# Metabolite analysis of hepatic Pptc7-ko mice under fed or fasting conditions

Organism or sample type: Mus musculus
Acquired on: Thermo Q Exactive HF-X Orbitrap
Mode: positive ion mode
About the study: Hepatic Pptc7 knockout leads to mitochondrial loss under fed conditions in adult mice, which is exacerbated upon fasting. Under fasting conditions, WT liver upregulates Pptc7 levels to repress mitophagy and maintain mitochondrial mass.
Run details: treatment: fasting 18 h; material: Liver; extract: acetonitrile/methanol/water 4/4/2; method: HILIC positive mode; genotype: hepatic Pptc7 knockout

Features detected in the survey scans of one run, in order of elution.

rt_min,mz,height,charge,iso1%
0.95,349.1832,5.2e5,-,-
0.95,107.0858,5.1e5,-,-
0.95,327.2010,3.8e5,-,-
0.95,121.0319,3.7e5,-,-
0.96,106.0655,2.4e6,1,8
0.96,862.5806,2.1e6,-,-
0.96,344.2277,1.7e6,1,19
0.96,407.1996,5.6e5,-,-
0.96,983.5771,5.4e5,1,55
0.96,129.0548,4.7e5,-,-
0.96,222.1277,4.4e5,-,-
0.96,643.2332,3.9e5,-,-
0.96,111.0444,3.2e5,-,-
0.97,165.0757,2.1e6,-,-
0.97,627.2586,1.8e6,1,35
0.97,548.2353,8.1e5,1,24
0.97,316.1754,6.9e5,-,-
0.97,406.1083,4.8e5,-,-
0.97,379.0892,2.8e5,-,-
0.97,176.1071,2.6e5,-,-
0.98,728.3945,1.1e6,1,46
0.98,626.2622,4.8e5,-,-
0.98,735.3350,4.6e5,1,36
0.98,147.0652,4.0e5,-,-
0.98,83.0497,3.3e5,-,-
0.98,491.0861,3.2e5,-,-
0.98,362.1572,2.5e5,-,-
0.99,102.0554,1.8e6,-,-
0.99,261.1995,1.5e6,1,14
0.99,198.8118,4.3e5,-,-
0.99,197.4474,4.3e5,-,-
0.99,514.3767,3.0e5,2,48
0.99,813.5500,2.9e5,-,-
1.00,197.9453,5.9e5,-,-
1.00,863.5840,5.0e5,-,-
1.01,388.2540,8.8e5,1,18
1.01,216.1417,3.3e5,-,-
1.01,621.3034,2.7e5,-,-
1.02,203.1389,1.0e6,-,-
1.02,307.1151,5.9e5,-,-
1.03,226.1800,1.1e6,1,17
1.03,217.1547,4.4e5,-,-
1.03,212.1644,3.2e5,-,-
1.04,139.0502,5.3e5,-,-
1.04,301.2307,5.1e5,-,-
1.05,244.1907,9.1e5,1,16
1.05,238.1471,6.1e5,-,-
1.05,266.1726,5.4e5,-,-
1.05,200.0892,3.9e5,-,-
1.05,260.1291,3.2e5,-,-
1.06,460.2693,7.0e5,-,-
1.06,858.5248,3.0e5,-,-
1.07,134.0813,2.3e6,1,6
1.07,112.0508,2.9e5,-,-
1.08,177.0658,1.4e6,-,-
1.08,154.0499,6.2e5,-,-
1.08,289.2484,4.5e5,-,-
1.08,136.0394,4.0e5,-,-
1.08,113.0713,4.0e5,-,-
1.09,712.3009,8.8e5,1,40
1.09,127.0867,2.3e5,-,-
1.10,960.5431,1.0e6,1,53
1.10,469.3273,6.8e5,1,27
1.10,416.2281,6.7e5,1,19
1.10,235.1672,5.1e5,2,34
1.10,815.5071,2.9e5,1,60
1.11,432.2802,6.7e5,1,19
1.11,603.5348,3.1e5,-,-
1.12,225.1333,5.4e5,-,-
1.12,536.3899,2.6e5,2,79
1.14,247.1152,2.0e6,-,-
1.14,168.0655,1.6e6,1,10
1.14,150.0550,6.5e5,-,-
1.15,298.1681,1.0e6,1,12
1.15,577.5191,7.0e5,1,39
1.15,395.1676,6.3e5,1,25
1.15,277.1766,6.2e5,-,-
1.15,320.1500,4.3e5,-,-
1.15,575.5035,3.7e5,1,59
1.15,603.2928,3.4e5,-,-
1.15,771.5140,2.7e5,1,56
1.15,866.5385,2.7e5,-,-
1.15,558.4030,2.4e5,2,65
1.15,223.1054,2.3e5,-,-
1.16,256.0749,2.3e5,-,-
1.17,146.0189,1.7e6,-,-
1.18,138.1278,1.1e6,-,-
1.18,251.0903,7.4e5,-,-
1.19,296.0989,2.8e6,1,14
1.19,146.0812,3.7e5,-,-
1.19,167.0817,2.7e5,-,-
1.20,219.0629,1.0e6,-,-
1.20,476.3065,4.5e5,-,-
1.20,865.5357,4.4e5,-,-
1.20,152.9485,4.3e5,-,-
1.20,252.1085,2.6e5,-,-
1.21,664.2978,2.4e6,1,33
1.21,453.2958,5.9e5,1,33
1.21,198.1333,5.3e5,-,-
1.21,392.2121,2.6e5,-,-
1.22,145.9855,3.3e5,-,-
1.23,317.2076,2.3e5,-,-
1.24,726.4625,3.3e5,-,-
1.24,322.8473,3.2e5,-,-
1.24,288.1495,2.8e5,-,-
1.24,413.7783,2.6e5,-,-
1.24,415.7763,2.4e5,-,-
1.25,189.1234,6.6e5,-,-
1.29,205.9438,2.3e5,-,-
1.31,520.3329,3.7e5,1,28
1.31,243.1829,3.6e5,2,35
1.32,485.3586,4.7e5,1,32
1.32,161.0921,3.8e5,-,-
1.32,147.0764,2.5e5,-,-
1.32,154.0863,5.0e5,-,-
1.33,384.7719,1.9e6,2,52
1.33,256.8504,8.8e5,3,48
1.35,285.2173,3.2e5,-,-
1.36,233.1495,2.3e5,-,-
1.38,69.0454,1.2e6,-,-
1.38,496.2728,9.7e5,1,29
1.38,731.4913,4.2e5,1,37
1.38,695.4994,3.8e5,-,-
1.38,558.2474,3.3e5,-,-
1.38,483.2492,2.4e5,-,-
1.39,536.2653,5.8e5,-,-
1.39,564.3587,3.0e5,-,-
1.39,474.3583,2.7e5,1,38
1.39,291.2723,2.5e5,-,-
1.42,159.0628,3.6e5,-,-
1.43,257.9806,3.2e5,-,-
1.46,172.0403,2.5e5,-,-
1.52,482.2937,1.1e6,-,-
1.52,694.4959,8.5e5,-,-
1.52,465.2864,7.0e5,-,-
1.52,608.3867,2.7e5,-,-
1.52,750.5198,2.4e5,-,-
1.53,682.4863,2.5e5,-,-
1.54,708.5118,1.2e6,-,-
1.54,167.0928,9.8e5,-,-
1.54,585.3747,3.5e5,1,38
1.54,517.3308,3.0e5,1,31
1.55,86.0606,4.0e5,-,-
1.56,192.1230,3.9e5,-,-
1.57,257.1682,8.2e5,1,16
1.57,104.0711,6.8e5,-,-
1.58,150.0584,4.4e5,-,-
1.58,277.9220,3.4e5,-,-
1.59,123.9409,1.5e6,-,-
1.59,233.9149,7.1e5,-,-
1.59,192.9445,7.0e5,-,-
1.59,235.9130,5.1e5,-,-
1.59,324.8456,4.0e5,-,-
1.59,293.8958,3.6e5,-,-
1.59,174.1125,3.3e5,-,-
1.59,233.9709,2.3e5,-,-
1.61,107.9672,3.0e6,-,-
1.61,148.9934,1.9e6,-,-
1.61,434.7800,6.5e5,2,46
1.61,461.2726,2.3e5,-,-
1.61,164.9674,2.3e5,-,-
1.62,464.2831,2.6e6,-,-
1.62,522.2862,1.9e6,1,30
1.62,500.3042,1.4e6,1,33
1.62,544.2682,8.0e5,1,32
1.62,709.5150,6.4e5,-,-
1.62,208.1180,6.2e5,-,-
1.62,208.9184,4.6e5,-,-
1.62,351.2431,3.8e5,-,-
1.62,483.2961,3.4e5,-,-
1.62,538.2602,2.8e5,-,-
1.62,629.2458,2.5e5,-,-
1.62,307.2014,2.4e5,-,-
1.63,526.3615,3.0e5,2,66
1.65,261.1995,1.2e6,1,12
1.65,130.1592,8.4e5,-,-
1.66,607.3913,3.1e5,-,-
1.67,680.4802,1.9e6,1,47
1.67,285.2536,1.1e6,1,19
1.67,356.3522,1.1e6,1,25
1.67,531.3097,5.8e5,1,32
1.67,358.3680,5.4e5,1,25
1.67,666.4633,3.4e5,-,-
1.68,140.0819,3.1e5,-,-
1.69,227.9817,2.6e5,-,-
1.69,574.4062,2.5e5,2,60
1.71,217.1369,2.2e6,1,11
1.71,210.0617,9.1e5,-,-
1.71,232.0437,3.4e5,-,-
1.73,585.3747,3.0e5,-,-
1.75,172.0790,4.9e5,-,-
1.75,293.1908,3.5e5,2,31
1.76,148.0968,2.4e6,1,7
1.76,245.2224,1.8e6,1,12
1.76,290.1888,3.0e5,-,-
1.77,130.0864,1.9e6,1,7
1.77,277.1258,4.0e5,-,-
1.78,256.8504,3.1e6,3,50
1.78,104.9927,2.0e6,-,-
1.78,262.2377,3.3e5,-,-
1.79,132.0479,3.3e5,-,-
1.79,188.0740,2.4e5,-,-
1.80,120.0658,2.5e6,1,5
1.80,202.9419,3.8e5,-,-
1.83,183.0686,7.8e5,-,-
1.83,206.0660,2.5e5,-,-
1.84,124.0871,2.7e6,-,-
1.84,233.1139,2.5e5,-,-
1.85,538.2812,1.2e6,1,33
1.85,90.0555,1.0e6,-,-
1.85,205.0505,6.8e5,-,-
1.85,560.2631,4.7e5,-,-
1.85,347.1245,3.0e5,-,-
1.85,583.3240,2.3e5,-,-
1.86,72.0814,2.6e5,-,-
1.87,71.0611,7.6e5,-,-
1.87,74.0971,6.7e5,-,-
1.87,116.0709,5.1e5,-,-
1.89,83.0610,2.5e6,-,-
1.89,245.1860,1.2e6,1,13
1.89,391.7614,2.4e5,-,-
1.90,90.0555,1.5e6,-,-
1.90,138.1277,1.0e6,-,-
1.92,549.2884,2.3e5,-,-
1.94,462.2670,5.2e5,-,-
1.94,142.1227,5.0e5,-,-
1.94,509.3336,2.7e5,-,-
1.95,480.2779,1.6e6,1,29
1.95,796.5275,1.1e6,1,47
1.95,533.3258,8.6e5,-,-
1.95,548.2846,6.3e5,-,-
1.96,498.2884,8.3e5,1,28
1.96,444.3835,6.7e5,1,32
1.96,74.0607,5.6e5,-,-
1.96,516.2993,4.1e5,-,-
1.96,306.2061,2.5e5,-,-
1.97,212.0587,1.7e6,1,8
1.97,234.0406,3.6e5,-,-
1.97,219.1337,3.3e5,-,-
1.97,130.0612,2.5e5,-,-
1.98,138.1277,1.1e6,-,-
1.98,79.9903,9.2e5,-,-
2.00,71.0610,8.0e5,-,-
2.00,246.1522,6.3e5,-,-
2.00,370.2950,2.0e6,1,29
2.00,173.0669,8.5e5,-,-
2.00,551.2694,7.0e5,-,-
2.00,514.2835,6.8e5,1,36
2.00,102.0554,6.0e5,-,-
2.00,193.1628,4.8e5,-,-
2.00,270.0827,3.1e5,-,-
2.02,177.0883,4.7e5,-,-
2.02,112.1124,3.4e5,-,-
2.02,809.5236,2.8e5,1,46
2.02,130.0500,2.5e5,-,-
2.03,90.0919,4.8e5,-,-
2.03,165.1135,4.0e5,-,-
2.03,210.0873,3.0e5,-,-
2.03,534.3291,2.8e5,-,-
2.04,137.0589,1.3e6,1,9
2.04,129.0660,5.4e5,-,-
2.05,114.0665,2.2e6,-,-
2.06,211.1175,4.2e5,-,-
2.07,550.2661,2.2e6,-,-
2.07,430.3678,1.3e6,1,33
2.07,800.5146,1.0e6,-,-
2.07,235.1190,2.9e5,-,-
2.07,904.5903,2.2e5,-,-
2.09,176.0739,3.7e5,-,-
2.09,813.5475,2.3e5,-,-
2.11,104.9927,1.5e6,-,-
2.11,107.9672,1.0e6,-,-
2.11,79.9903,9.9e5,-,-
2.11,71.0610,9.3e5,-,-
2.11,190.0533,3.8e5,-,-
2.11,887.5639,2.4e5,1,48
2.12,521.3353,2.4e6,1,29
2.12,548.3543,4.1e5,-,-
2.12,302.1961,3.7e5,-,-
2.12,346.2737,3.4e5,-,-
2.12,102.0916,3.1e5,-,-
2.13,233.0996,2.3e6,1,9
2.13,356.3521,1.4e6,1,27
2.13,574.4065,3.6e5,2,73
2.13,132.1020,2.6e5,-,-
2.14,358.3679,8.7e5,1,27
2.14,362.3264,4.7e5,1,21
2.15,71.0610,8.8e5,-,-
2.15,270.1230,3.6e5,-,-
2.15,234.2063,2.4e5,-,-
2.17,585.3746,1.5e6,1,37
2.19,293.1907,1.9e6,2,33
2.19,724.4892,2.4e5,-,-
2.20,212.0952,8.3e5,-,-
2.20,128.1071,6.6e5,-,-
2.20,812.5451,3.2e5,-,-
2.20,316.1753,2.7e5,-,-
2.22,114.0665,2.2e6,-,-
2.22,177.1056,8.4e5,-,-
2.22,137.0458,4.5e5,-,-
2.22,132.0478,3.9e5,-,-
2.23,932.5569,1.3e6,-,-
2.23,723.4844,4.8e5,-,-
2.24,139.0502,1.0e6,-,-
2.26,121.0398,4.6e5,-,-
2.30,111.5195,3.4e5,-,-
2.30,121.0722,2.5e5,-,-
2.30,103.0699,2.4e5,-,-
2.33,316.3209,1.8e6,1,21
2.33,269.1817,3.2e5,-,-
2.33,522.5975,2.6e5,1,44
2.34,437.1933,2.6e6,1,31
2.34,721.5066,1.2e6,1,54
2.34,702.4128,5.7e5,-,-
2.34,726.4621,5.5e5,1,47
2.34,454.1707,5.4e5,-,-
2.34,272.2948,3.6e5,1,23
2.34,214.2527,3.2e5,-,-
2.34,332.3160,2.8e5,-,-
2.34,684.3143,2.8e5,-,-
2.34,495.5693,2.7e5,-,-
2.35,267.8170,4.8e5,-,-
2.35,494.5659,4.8e5,-,-
2.35,374.3627,3.5e5,-,-
2.36,130.1591,1.0e6,-,-
2.36,99.0558,7.0e5,-,-
2.40,244.2634,1.2e6,-,-
2.40,466.5345,2.8e5,-,-
2.42,107.9672,1.2e6,-,-
2.44,144.0655,7.6e5,-,-
2.45,370.2950,3.0e6,1,25
2.45,232.0613,2.2e6,1,8
2.45,430.3678,1.0e6,1,30
2.45,304.2847,6.1e5,-,-
2.45,805.3776,5.2e5,1,54
2.45,267.0334,2.9e5,-,-
2.46,139.0424,1.3e6,-,-
2.46,138.1277,1.2e6,-,-
2.46,130.1228,4.7e5,-,-
2.48,161.0920,1.8e6,1,10
2.48,107.9672,1.6e6,-,-
2.48,79.9903,8.2e5,-,-
2.49,111.0556,5.1e5,-,-
2.49,122.0715,2.9e5,-,-
2.50,346.3314,1.4e6,-,-
2.50,248.0354,6.1e5,-,-
2.50,560.2630,5.8e5,1,40
2.50,266.0883,5.7e5,-,-
2.51,74.0971,7.5e5,-,-
2.52,123.9409,1.2e6,-,-
2.52,268.3886,7.6e5,-,-
2.52,222.1522,2.7e5,-,-
2.52,160.0969,2.3e5,-,-
2.53,269.1010,2.3e6,-,-
2.53,347.3347,3.1e5,-,-
2.53,552.2082,2.2e5,-,-
2.54,682.3082,2.7e6,1,40
2.54,267.8162,5.8e5,-,-
2.54,781.3799,3.6e5,1,56
2.54,933.5593,3.1e5,-,-
2.54,131.1180,2.4e5,-,-
2.55,290.2687,2.5e6,1,20
2.55,130.1591,9.7e5,-,-
2.55,803.3621,4.0e5,1,44
2.55,309.1308,3.4e5,-,-
2.55,274.5678,2.8e5,-,-
2.55,273.9764,2.3e5,-,-
2.56,104.9927,2.7e6,-,-
2.56,107.9672,1.7e6,-,-
2.56,123.0555,1.6e6,-,-
2.59,936.7202,3.9e5,1,68
2.61,480.2777,9.5e5,1,31
2.61,586.3780,2.7e5,-,-
2.62,538.2815,7.3e5,1,29
2.62,251.0774,3.3e5,-,-
2.66,104.9927,2.6e6,1,3
2.66,123.0555,1.9e6,-,-
2.74,356.3521,1.3e6,1,28
2.74,293.1906,9.5e5,2,35
2.75,798.5081,1.4e6,1,48
2.75,446.2537,2.8e5,1,31
2.76,104.9927,2.3e6,-,-
2.76,585.3748,7.7e5,-,-
2.76,358.3679,7.3e5,1,23
2.76,550.2662,4.2e5,-,-
2.76,268.1808,3.9e5,-,-
2.76,307.0932,2.3e5,-,-
2.79,708.5119,7.2e5,1,46
2.79,694.4960,5.6e5,-,-
2.79,286.3102,5.3e5,-,-
2.79,460.2692,3.2e5,-,-
2.79,163.1229,3.1e5,-,-
2.80,205.1547,6.3e5,-,-
2.82,189.0733,8.1e5,1,9
2.84,104.9927,2.5e6,-,-
2.84,148.9822,3.3e5,-,-
2.91,514.2834,2.1e6,1,30
2.91,217.1369,5.3e5,-,-
2.91,272.1854,3.5e5,-,-
2.92,536.2654,2.2e6,1,28
